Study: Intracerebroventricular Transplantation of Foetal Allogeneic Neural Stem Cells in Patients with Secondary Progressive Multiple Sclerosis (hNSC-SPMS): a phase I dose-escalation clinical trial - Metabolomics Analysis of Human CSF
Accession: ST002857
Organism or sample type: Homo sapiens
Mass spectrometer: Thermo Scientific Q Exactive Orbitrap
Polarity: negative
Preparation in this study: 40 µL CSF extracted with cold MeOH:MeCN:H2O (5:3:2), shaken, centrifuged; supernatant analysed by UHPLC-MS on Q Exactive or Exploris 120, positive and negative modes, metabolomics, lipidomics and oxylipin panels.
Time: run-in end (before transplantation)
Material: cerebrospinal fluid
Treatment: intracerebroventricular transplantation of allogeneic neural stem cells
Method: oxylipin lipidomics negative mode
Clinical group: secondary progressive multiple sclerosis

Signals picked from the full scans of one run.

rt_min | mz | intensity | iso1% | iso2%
5.78 | 581.1405 | 1.3e6 | 46 | 33
5.78 | 648.1103 | 1.0e6 | - | -
5.78 | 535.1348 | 6.3e5 | 46 | 31
5.78 | 165.0399 | 3.3e7 | 4 | 7
5.78 | 729.1782 | 1.0e7 | 65 | 49
5.78 | 149.0085 | 8.7e6 | 3 | 6
5.78 | 166.0395 | 3.5e6 | 7 | 1
5.78 | 150.0080 | 8.7e5 | 6 | 4
5.79 | 387.0973 | 2.2e6 | 30 | 17
5.79 | 209.0665 | 8.2e5 | 7 | 9
5.79 | 671.0998 | 7.7e6 | - | -
5.79 | 674.0982 | 1.5e6 | - | -
5.79 | 707.0768 | 1.4e6 | 56 | 80
5.79 | 717.1055 | 1.2e6 | 59 | 48
5.79 | 731.0670 | 5.9e5 | 72 | 60
5.79 | 581.0489 | 5.4e5 | 44 | 24
5.79 | 641.1070 | 4.1e5 | 59 | 34
5.79 | 734.0959 | 3.5e5 | 52 | 53
5.80 | 669.1200 | 4.6e5 | 67 | -
5.81 | 595.1017 | 4.4e6 | 54 | 38
5.81 | 505.0505 | 6.6e5 | 47 | 31
5.83 | 223.0279 | 1.5e7 | - | -
5.83 | 239.0593 | 1.3e7 | - | -
5.83 | 224.0271 | 2.0e6 | 8 | 7
5.83 | 240.0582 | 1.7e6 | 10 | 6
5.83 | 225.0248 | 1.6e6 | 3 | 4
5.83 | 241.0563 | 1.3e6 | 3 | 4
5.83 | 672.1004 | 4.3e6 | - | -
5.83 | 673.0983 | 3.3e6 | - | -
5.83 | 535.0984 | 2.1e6 | 47 | 32
5.83 | 675.0965 | 5.6e5 | 33 | -
5.85 | 685.1157 | 5.2e5 | 58 | 44
5.85 | 743.1396 | 9.2e6 | 69 | 56
5.85 | 519.1034 | 3.6e5 | 47 | 24
5.87 | 748.1366 | 3.6e5 | - | -
5.88 | 789.1451 | 1.5e6 | 68 | 53
5.89 | 729.1784 | 3.8e6 | 65 | 49
5.90 | 593.1223 | 1.3e7 | 56 | 39
5.90 | 683.1727 | 1.9e6 | 65 | 48
5.90 | 639.1282 | 7.3e5 | 54 | 41
